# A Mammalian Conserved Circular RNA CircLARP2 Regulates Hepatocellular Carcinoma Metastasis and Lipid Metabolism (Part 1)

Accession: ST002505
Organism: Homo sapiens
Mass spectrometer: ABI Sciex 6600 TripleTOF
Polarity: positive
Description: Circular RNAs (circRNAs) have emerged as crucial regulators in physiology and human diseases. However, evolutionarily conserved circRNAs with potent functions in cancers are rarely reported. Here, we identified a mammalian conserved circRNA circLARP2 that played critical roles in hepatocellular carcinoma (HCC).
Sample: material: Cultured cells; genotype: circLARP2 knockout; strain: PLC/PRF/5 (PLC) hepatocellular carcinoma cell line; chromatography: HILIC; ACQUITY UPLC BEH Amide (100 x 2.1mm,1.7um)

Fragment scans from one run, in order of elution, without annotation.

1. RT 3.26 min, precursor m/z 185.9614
57.072,50.0 70.062,50.0 84.039,50.0 122.061,100.0 131.059,50.0

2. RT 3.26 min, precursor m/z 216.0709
57.042,4.6 69.033,2.7 84.053,100.0 108.055,2.7 126.066,2.7

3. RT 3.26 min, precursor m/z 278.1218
86.058,100.0 133.076,100.0 159.089,100.0 189.076,100.0 236.084,100.0

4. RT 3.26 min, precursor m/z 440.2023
86.096,19.4 86.103,6.5 104.104,19.4 184.069,100.0 257.150,13.0 299.257,6.5

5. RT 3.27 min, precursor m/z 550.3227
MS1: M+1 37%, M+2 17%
120.082,100.0 144.102,50.0 177.050,100.0 179.029,50.0 184.067,50.0 274.221,100.0 277.104,100.0 336.035,100.0 336.055,100.0 391.063,100.0

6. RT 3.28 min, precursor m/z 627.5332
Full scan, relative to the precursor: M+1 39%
81.070,2.0 91.054,1.6 95.085,3.2 105.072,1.6 203.176,3.3 267.268,1.7 269.227,1.7 339.288,4.5 341.302,32.8 627.536,100.0

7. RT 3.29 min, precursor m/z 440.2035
86.095,4.0 104.107,15.3 125.002,4.0 184.072,100.0 257.120,4.0 257.152,6.0 422.266,4.0

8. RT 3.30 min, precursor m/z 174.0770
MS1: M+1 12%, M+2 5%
44.052,5.3 86.093,5.3 105.044,10.6 120.052,15.9 120.063,10.6 130.040,10.6 147.067,10.6 157.055,15.9 159.051,10.6 174.080,100.0

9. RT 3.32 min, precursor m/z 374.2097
79.055,50.0 88.019,50.0 115.039,50.0 137.041,50.0 162.036,50.0 179.137,50.0 196.171,100.0 214.173,50.0 254.159,100.0 271.185,100.0

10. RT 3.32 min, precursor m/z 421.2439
73.031,13.0 88.062,13.0 95.084,13.0 120.077,100.0 129.099,26.1 144.100,39.1 155.005,26.1 161.130,39.1 308.195,39.1 421.238,26.1

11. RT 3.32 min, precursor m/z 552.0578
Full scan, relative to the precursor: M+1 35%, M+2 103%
73.036,50.0 88.059,50.0 177.037,75.0 179.045,75.0 285.039,75.0 336.047,50.0 338.041,100.0 340.052,75.0 391.058,50.0 393.036,50.0

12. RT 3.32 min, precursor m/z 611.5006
85.099,20.1 95.092,20.1 119.097,20.1 131.080,20.1 137.132,20.1 325.272,40.2 327.285,40.2 605.520,40.2 605.551,40.2 611.496,100.0

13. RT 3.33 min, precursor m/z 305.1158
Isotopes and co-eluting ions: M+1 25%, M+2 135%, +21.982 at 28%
84.041,50.0 85.066,50.0 127.021,100.0 138.060,50.0 140.071,50.0 141.091,50.0 142.057,50.0 153.038,50.0 170.058,50.0 174.053,50.0

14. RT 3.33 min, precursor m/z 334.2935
56.052,100.0 61.008,50.0 84.080,100.0 104.053,100.0 116.019,50.0 129.099,50.0 130.059,50.0 144.106,100.0 146.060,50.0 280.264,100.0

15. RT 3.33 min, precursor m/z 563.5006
81.071,50.0 85.096,50.0 95.078,50.0 155.002,50.0 184.078,100.0 251.248,50.0

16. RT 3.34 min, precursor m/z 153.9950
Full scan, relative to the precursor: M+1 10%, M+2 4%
111.039,100.0

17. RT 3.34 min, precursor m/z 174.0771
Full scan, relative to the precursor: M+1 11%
76.013,2.6 86.099,10.3 93.044,5.1 120.048,5.1 130.041,10.3 132.047,5.1 147.060,5.1 157.055,7.7 159.053,7.7 174.081,100.0

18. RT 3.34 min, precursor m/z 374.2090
137.041,33.3 162.027,33.3 196.169,100.0 237.117,33.3 237.141,33.3 254.139,33.3 254.161,66.7 254.179,33.3 271.190,66.7 340.153,33.3

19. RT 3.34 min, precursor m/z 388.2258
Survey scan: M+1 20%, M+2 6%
76.020,5.8 191.140,8.6 210.184,100.0 240.204,8.6 251.144,18.1 268.178,35.4 285.198,14.3 354.178,8.6 371.195,8.6 388.228,19.9

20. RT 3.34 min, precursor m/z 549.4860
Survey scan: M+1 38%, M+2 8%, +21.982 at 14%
69.071,66.7 71.087,66.7 81.070,100.0 81.076,33.3 83.080,33.3 95.088,100.0 109.099,66.7 237.217,66.7 239.247,66.7 283.054,66.7

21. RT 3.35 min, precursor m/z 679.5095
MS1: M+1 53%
73.029,3.8 97.096,3.8 135.113,3.8 265.250,7.5 265.262,3.8 339.290,3.8 603.526,91.6 661.239,3.8 661.510,11.3 679.517,100.0

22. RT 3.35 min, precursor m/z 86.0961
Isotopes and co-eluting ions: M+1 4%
41.040,100.0

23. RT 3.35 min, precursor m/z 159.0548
41.038,50.0 72.081,50.0 82.053,100.0 95.054,50.0 104.041,50.0 104.051,50.0 111.051,50.0 115.048,50.0 115.061,50.0 116.043,50.0

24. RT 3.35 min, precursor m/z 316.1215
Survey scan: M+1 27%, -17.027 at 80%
120.071,33.3 120.077,100.0 120.088,100.0 216.084,33.3 216.096,33.3 241.076,33.3 255.103,66.7

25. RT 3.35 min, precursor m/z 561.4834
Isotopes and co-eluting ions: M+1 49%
57.069,33.3 81.067,33.3 81.076,33.3 95.081,33.3 97.095,66.7 111.111,33.3 121.105,100.0 125.132,33.3 135.109,33.3 237.206,33.3

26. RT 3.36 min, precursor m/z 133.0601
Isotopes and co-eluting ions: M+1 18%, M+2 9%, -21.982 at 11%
70.061,100.0

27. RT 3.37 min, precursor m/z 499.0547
179.044,100.0

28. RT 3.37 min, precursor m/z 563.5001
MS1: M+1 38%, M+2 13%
57.071,5.9 67.052,5.9 81.073,5.9 83.084,17.6 95.088,11.7 97.105,11.7 121.094,5.9 149.138,11.7 184.070,11.7 563.505,100.0

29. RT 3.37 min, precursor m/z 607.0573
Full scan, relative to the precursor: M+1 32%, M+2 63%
123.111,50.0 285.048,50.0 338.034,50.0 339.065,50.0 393.022,50.0 563.478,50.0 563.518,100.0

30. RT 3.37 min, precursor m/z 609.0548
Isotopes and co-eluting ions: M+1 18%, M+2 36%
285.039,50.0 314.496,50.0 314.540,50.0 339.042,100.0
